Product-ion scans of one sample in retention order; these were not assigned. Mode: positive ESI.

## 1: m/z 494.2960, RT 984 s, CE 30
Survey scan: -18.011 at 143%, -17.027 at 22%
peaks = [(63.5250, 999), (365.7058, 951), (264.4746, 900), (60.0927, 859)]

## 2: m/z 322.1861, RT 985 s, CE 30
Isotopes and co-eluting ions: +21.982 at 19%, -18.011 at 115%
peaks = [(94.3109, 999), (85.3562, 867), (72.2422, 845), (106.2867, 842), (73.8998, 832), (53.5098, 823), (63.6267, 800), (101.5258, 780)]

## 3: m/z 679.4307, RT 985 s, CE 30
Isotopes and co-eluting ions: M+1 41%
peaks = [(511.2430, 999), (455.1823, 231), (567.3038, 50), (512.2481, 49), (340.0562, 39), (571.2918, 39), (195.8414, 32)]

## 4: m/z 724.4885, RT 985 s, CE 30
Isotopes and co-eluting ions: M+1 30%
peaks = [(511.2439, 999), (391.6718, 278), (428.3152, 269), (76.0379, 265), (700.8473, 252), (662.4863, 239), (238.8044, 236), (385.4376, 233), (201.9488, 217)]

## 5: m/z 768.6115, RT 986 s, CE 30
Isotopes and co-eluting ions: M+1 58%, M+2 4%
peaks = [(250.2535, 999), (363.2874, 536), (184.0737, 376), (365.3060, 334), (588.5772, 297), (235.2082, 279)]

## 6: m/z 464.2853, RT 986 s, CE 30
peaks = [(74.0963, 999), (88.1118, 565), (102.1281, 445), (132.0848, 349), (332.6822, 346), (77.9664, 344), (55.0057, 338), (173.9574, 308)]

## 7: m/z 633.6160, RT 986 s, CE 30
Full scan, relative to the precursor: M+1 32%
peaks = [(378.3815, 999), (113.7473, 915), (116.1583, 804), (124.4049, 744), (604.1835, 742), (276.4568, 739), (119.3179, 722), (69.2985, 690)]

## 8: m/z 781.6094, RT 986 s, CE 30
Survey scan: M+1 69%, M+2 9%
peaks = [(118.1228, 999), (119.1270, 342), (712.8817, 302), (100.0595, 298), (158.1301, 295)]

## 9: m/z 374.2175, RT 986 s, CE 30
peaks = [(88.1120, 999), (74.0966, 413), (131.0006, 370), (327.1647, 362), (97.0645, 359)]

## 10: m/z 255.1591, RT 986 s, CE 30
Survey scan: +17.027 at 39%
peaks = [(118.7467, 999), (84.3143, 997), (210.3486, 865), (83.5490, 860), (97.6678, 851), (97.9465, 849), (113.1779, 818)]

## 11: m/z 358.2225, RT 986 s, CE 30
peaks = [(88.1120, 999), (102.1277, 387), (110.1301, 305), (295.1988, 242)]

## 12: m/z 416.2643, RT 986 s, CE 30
peaks = [(88.1121, 999), (102.1273, 402), (361.9802, 337), (62.3424, 314), (310.5537, 276), (55.2428, 276), (150.6023, 275), (156.3267, 272), (271.6809, 253)]

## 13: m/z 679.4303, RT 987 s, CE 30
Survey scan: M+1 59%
peaks = [(551.3314, 999), (495.2639, 930), (607.3951, 701), (512.2411, 663), (439.1945, 438), (173.9655, 395), (246.0709, 375)]

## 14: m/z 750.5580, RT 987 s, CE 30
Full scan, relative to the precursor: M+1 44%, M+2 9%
peaks = [(88.1119, 999), (654.7001, 37), (596.5193, 34), (203.1761, 33), (201.9896, 29)]

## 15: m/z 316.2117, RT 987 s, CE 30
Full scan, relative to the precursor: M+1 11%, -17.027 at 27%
peaks = [(88.1124, 999), (228.8768, 631), (316.2147, 626), (111.0447, 609)]

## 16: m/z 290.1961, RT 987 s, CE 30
peaks = [(169.0865, 999), (82.5618, 348), (70.6596, 296), (130.7740, 278), (281.9860, 264)]

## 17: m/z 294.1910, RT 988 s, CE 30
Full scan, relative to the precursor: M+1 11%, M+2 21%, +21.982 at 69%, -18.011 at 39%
peaks = [(72.2547, 999), (91.4887, 991), (93.7092, 991), (156.8822, 961)]

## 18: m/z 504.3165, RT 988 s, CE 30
peaks = [(88.1119, 999), (97.0646, 354), (74.0964, 348), (102.1278, 334), (98.8703, 270)]

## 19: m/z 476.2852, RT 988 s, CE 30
peaks = [(59.0602, 999), (88.1123, 799), (102.1278, 728), (170.7915, 617), (237.1741, 609), (435.7112, 538), (141.1234, 537)]

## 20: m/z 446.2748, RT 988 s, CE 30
peaks = [(88.1119, 999), (102.1279, 407), (111.9941, 212)]

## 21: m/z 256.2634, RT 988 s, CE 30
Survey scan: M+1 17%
peaks = [(256.2633, 999), (60.5252, 132)]

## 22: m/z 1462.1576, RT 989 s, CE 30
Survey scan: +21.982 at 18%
peaks = [(603.5695, 999), (577.5559, 867), (184.0737, 508), (1455.0543, 225), (1134.8173, 210), (456.5269, 187), (408.2466, 182)]

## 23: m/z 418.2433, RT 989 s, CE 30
peaks = [(88.1120, 999), (102.1274, 629), (58.6594, 602), (60.5090, 524), (57.8498, 520), (132.4054, 492), (88.3165, 459)]

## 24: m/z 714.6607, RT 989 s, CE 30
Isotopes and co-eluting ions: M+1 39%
peaks = [(705.0840, 999), (113.0602, 906), (179.9767, 818), (266.2032, 779), (321.2024, 762)]

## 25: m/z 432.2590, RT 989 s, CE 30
peaks = [(88.1117, 999), (159.0652, 214), (59.0603, 211), (61.1653, 170), (78.6901, 165), (66.4948, 164), (50.8442, 154), (50.4269, 152)]

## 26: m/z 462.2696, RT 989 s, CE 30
peaks = [(88.1118, 999), (102.1277, 863), (52.0598, 434)]

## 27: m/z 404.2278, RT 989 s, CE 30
peaks = [(88.1118, 999), (59.0604, 344), (150.1595, 310), (130.0891, 274), (97.0645, 268)]

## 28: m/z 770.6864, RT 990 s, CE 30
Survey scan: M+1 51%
peaks = [(88.1119, 999), (250.2528, 359), (268.2631, 46), (238.2528, 36), (590.5881, 32), (251.2562, 20)]

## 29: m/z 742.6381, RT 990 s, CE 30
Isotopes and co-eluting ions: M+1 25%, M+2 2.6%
peaks = [(337.2742, 999), (158.8196, 484), (184.0720, 475), (141.1803, 452), (383.6719, 442), (421.5023, 428)]

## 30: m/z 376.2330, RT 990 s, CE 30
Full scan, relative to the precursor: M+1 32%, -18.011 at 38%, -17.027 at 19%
peaks = [(88.1117, 999), (100.6285, 384), (116.8114, 318)]

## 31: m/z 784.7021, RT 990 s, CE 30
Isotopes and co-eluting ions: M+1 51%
peaks = [(102.1274, 999), (184.0736, 77), (146.9377, 33), (477.2784, 30), (129.8654, 25)]

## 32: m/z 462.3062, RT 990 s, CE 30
peaks = [(88.1121, 999), (50.9729, 525), (377.5587, 523), (102.1275, 499), (101.2855, 491), (68.4878, 438)]

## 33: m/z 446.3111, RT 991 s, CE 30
peaks = [(88.1119, 999), (102.1274, 597), (59.0603, 391), (376.7696, 353), (116.9629, 302), (186.9445, 299), (71.8962, 290), (220.7583, 287)]

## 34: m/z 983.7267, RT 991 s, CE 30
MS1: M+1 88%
peaks = [(666.6439, 999), (198.0525, 648), (300.0841, 557), (844.0423, 549), (270.0172, 455), (184.1351, 433), (282.0711, 428)]

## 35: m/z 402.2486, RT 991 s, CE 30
peaks = [(88.1115, 999), (63.0872, 479), (74.0966, 458)]

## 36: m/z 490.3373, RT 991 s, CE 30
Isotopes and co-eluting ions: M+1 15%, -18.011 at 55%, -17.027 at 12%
peaks = [(88.1119, 999), (59.0607, 410), (213.7570, 401), (289.2450, 350), (473.7919, 349)]

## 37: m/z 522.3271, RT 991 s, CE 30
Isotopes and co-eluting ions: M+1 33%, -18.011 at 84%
peaks = [(155.6065, 999), (360.1820, 954), (511.5084, 949)]

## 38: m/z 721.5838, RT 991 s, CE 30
peaks = [(159.3886, 999), (329.6245, 981), (392.0064, 949), (96.5095, 896), (518.2826, 882), (595.2484, 836)]

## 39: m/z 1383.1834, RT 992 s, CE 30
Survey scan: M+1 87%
peaks = [(258.6364, 999), (235.7540, 945)]

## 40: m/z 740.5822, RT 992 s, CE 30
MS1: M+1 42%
peaks = [(87.1098, 999), (184.0727, 919), (700.6134, 888), (186.2313, 866), (432.5304, 844)]

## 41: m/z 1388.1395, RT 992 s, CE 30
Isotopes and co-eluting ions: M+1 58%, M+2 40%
peaks = [(705.5691, 999), (155.9839, 330), (1159.7363, 330), (697.8141, 322), (519.4201, 303)]

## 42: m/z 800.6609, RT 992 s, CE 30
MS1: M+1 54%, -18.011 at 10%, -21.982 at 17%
peaks = [(184.0732, 999), (250.2527, 853), (602.5883, 223), (238.2530, 155), (659.5897, 116), (268.2636, 79), (620.5944, 75), (590.5871, 73), (86.0967, 48), (604.6028, 48), (370.3658, 46), (251.2572, 41), (593.6942, 32), (97.9432, 31)]

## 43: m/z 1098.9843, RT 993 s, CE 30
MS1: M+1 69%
peaks = [(173.0811, 999), (658.3895, 258), (172.7816, 211)]

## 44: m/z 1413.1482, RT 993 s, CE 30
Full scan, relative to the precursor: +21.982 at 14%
peaks = [(339.2889, 999), (392.2927, 195), (184.0737, 77), (340.2957, 72), (250.9284, 69), (589.5533, 67), (307.2995, 64)]

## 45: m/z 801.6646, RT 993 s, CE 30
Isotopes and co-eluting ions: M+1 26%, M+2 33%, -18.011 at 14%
peaks = [(184.0731, 999), (250.2526, 206), (251.2574, 92), (603.5926, 62), (185.0768, 53), (184.0521, 41), (238.2543, 36), (86.0961, 34), (268.2621, 22), (458.5456, 20)]

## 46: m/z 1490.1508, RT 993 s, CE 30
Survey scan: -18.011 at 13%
peaks = [(619.5653, 999), (339.2892, 412), (392.2915, 131), (620.5705, 85), (184.0734, 60), (589.5582, 41), (265.2518, 39), (307.2955, 39), (1271.7483, 38), (192.7812, 35), (257.0668, 33)]

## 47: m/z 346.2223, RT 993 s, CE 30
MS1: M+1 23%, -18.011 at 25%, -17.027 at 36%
peaks = [(88.1123, 999), (274.2913, 817), (69.4391, 718), (68.6759, 710)]

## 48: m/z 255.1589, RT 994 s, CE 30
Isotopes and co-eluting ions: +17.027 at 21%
peaks = [(171.9976, 999), (172.2918, 948), (91.6341, 876), (104.3897, 868), (64.1711, 851)]

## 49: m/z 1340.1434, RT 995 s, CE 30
peaks = [(339.2887, 999), (392.2928, 228), (847.3790, 73), (871.6506, 69)]

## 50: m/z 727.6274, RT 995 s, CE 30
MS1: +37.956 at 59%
peaks = [(184.0742, 999), (168.0899, 922), (469.2567, 731), (131.9674, 728)]

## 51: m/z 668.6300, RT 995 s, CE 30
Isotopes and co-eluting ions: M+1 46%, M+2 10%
peaks = [(103.0860, 999), (134.9413, 934), (522.9184, 908), (111.0376, 831)]

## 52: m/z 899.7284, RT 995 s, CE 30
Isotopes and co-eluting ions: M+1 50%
peaks = [(184.0737, 999), (116.0344, 947), (176.0555, 869), (190.1805, 679), (585.1653, 656), (95.0496, 653), (627.9636, 637), (113.0594, 627)]

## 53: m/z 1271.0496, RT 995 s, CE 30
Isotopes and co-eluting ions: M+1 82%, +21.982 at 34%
peaks = [(135.9785, 999), (469.6822, 910), (136.6450, 887)]

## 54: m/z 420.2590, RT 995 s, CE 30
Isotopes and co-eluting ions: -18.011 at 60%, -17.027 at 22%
peaks = [(83.7282, 999), (60.7695, 947), (80.4895, 937), (73.9837, 899), (70.9978, 899)]

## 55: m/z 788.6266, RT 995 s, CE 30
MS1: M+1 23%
peaks = [(184.0731, 999), (339.2910, 102), (185.0770, 101), (619.5632, 66), (184.0526, 52), (733.2565, 32), (392.2881, 31), (620.5685, 30), (96.9421, 29), (91.1230, 28)]

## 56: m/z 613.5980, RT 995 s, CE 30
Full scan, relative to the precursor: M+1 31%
peaks = [(88.1118, 999), (595.5847, 911), (133.0860, 690), (89.0595, 590), (251.2568, 512), (250.2525, 401), (410.0253, 337), (336.9399, 303)]

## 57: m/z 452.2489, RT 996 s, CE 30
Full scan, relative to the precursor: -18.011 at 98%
peaks = [(239.1479, 999), (115.1611, 862), (83.7466, 854), (179.6308, 757), (166.5277, 713), (293.6894, 706)]

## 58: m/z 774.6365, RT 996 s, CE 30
peaks = [(184.0731, 999), (86.0961, 31)]

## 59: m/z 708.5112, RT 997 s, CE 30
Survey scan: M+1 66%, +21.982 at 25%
peaks = [(495.2664, 999), (551.3278, 883), (607.3918, 614), (663.4550, 304), (496.2682, 75), (285.8799, 75), (369.1378, 69), (308.9392, 67), (128.0409, 67)]

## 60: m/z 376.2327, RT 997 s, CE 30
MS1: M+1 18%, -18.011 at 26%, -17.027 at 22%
peaks = [(88.1122, 999), (220.4585, 678), (83.6147, 601), (89.6393, 572)]

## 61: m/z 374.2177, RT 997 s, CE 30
peaks = [(88.1121, 999), (316.2370, 635), (205.0853, 570), (143.0591, 495), (100.9727, 473)]

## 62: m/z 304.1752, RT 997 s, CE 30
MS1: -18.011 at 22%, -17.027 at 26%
peaks = [(208.9954, 999), (134.7513, 817), (189.8601, 800), (57.7383, 777), (110.6233, 759), (99.6595, 694), (71.5323, 683)]

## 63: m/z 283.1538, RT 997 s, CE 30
peaks = [(264.9885, 999), (275.4245, 892), (222.3231, 863), (125.8110, 829), (73.8646, 796)]

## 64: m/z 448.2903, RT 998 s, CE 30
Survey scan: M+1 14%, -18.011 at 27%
peaks = [(88.1119, 999), (59.0602, 422), (99.0440, 387), (381.3817, 325), (81.0709, 268)]

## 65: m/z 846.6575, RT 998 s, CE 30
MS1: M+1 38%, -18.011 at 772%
peaks = [(591.5702, 999), (184.0735, 228), (158.1285, 151), (592.5724, 111), (326.2842, 63)]

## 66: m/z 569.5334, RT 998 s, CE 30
peaks = [(89.0601, 999), (133.0858, 814), (177.1133, 593), (555.6269, 433), (334.9005, 407)]

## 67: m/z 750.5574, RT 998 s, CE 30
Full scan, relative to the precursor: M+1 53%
peaks = [(88.1119, 999), (626.5815, 56), (186.0835, 33), (146.0155, 30)]

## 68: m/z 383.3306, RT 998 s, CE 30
peaks = [(383.3313, 999), (123.0798, 203), (91.9574, 198), (56.9678, 169)]

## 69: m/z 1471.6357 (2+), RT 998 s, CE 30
peaks = [(339.2928, 999), (964.1742, 598), (752.5519, 568), (1283.0536, 534), (710.5142, 525), (858.4628, 495), (1078.6176, 482), (294.1971, 446)]

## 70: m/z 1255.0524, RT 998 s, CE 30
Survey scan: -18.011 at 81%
peaks = [(1190.2524, 999), (228.7383, 746), (1016.6992, 653), (963.7924, 633), (191.1666, 616)]

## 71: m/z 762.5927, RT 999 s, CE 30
peaks = [(621.5710, 999), (301.0594, 580), (149.0451, 504), (620.5706, 458), (184.0733, 432), (283.0489, 293), (302.0604, 260), (225.0434, 246), (151.0426, 244), (239.0954, 243), (87.9443, 218), (222.0867, 188), (350.3523, 185)]

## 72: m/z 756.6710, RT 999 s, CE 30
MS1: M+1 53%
peaks = [(339.2899, 999), (418.3066, 312), (184.0746, 279), (223.6578, 226)]

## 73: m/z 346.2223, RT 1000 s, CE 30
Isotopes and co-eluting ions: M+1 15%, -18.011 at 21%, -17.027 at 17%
peaks = [(88.1121, 999), (50.5225, 910), (59.0605, 821), (314.2434, 658), (100.4533, 651), (87.6173, 646), (193.7655, 635), (100.2941, 624), (71.7748, 585)]

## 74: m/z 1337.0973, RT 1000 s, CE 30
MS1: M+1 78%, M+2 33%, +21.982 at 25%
peaks = [(237.9162, 999), (417.8390, 942), (973.5231, 898), (495.8377, 864)]

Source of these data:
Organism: Caenorhabditis elegans
Instrument: Thermo Orbitrap ID-X Tribrid
Medium: NGM plates with OP50, 51 mM NaCl
Material: whole worms (day 1 adults)
Method: positive mode lipidomics, C18
Genotype: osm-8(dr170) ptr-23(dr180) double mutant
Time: day 1 adult
Run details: sample source: C.Elegans tissue
Project: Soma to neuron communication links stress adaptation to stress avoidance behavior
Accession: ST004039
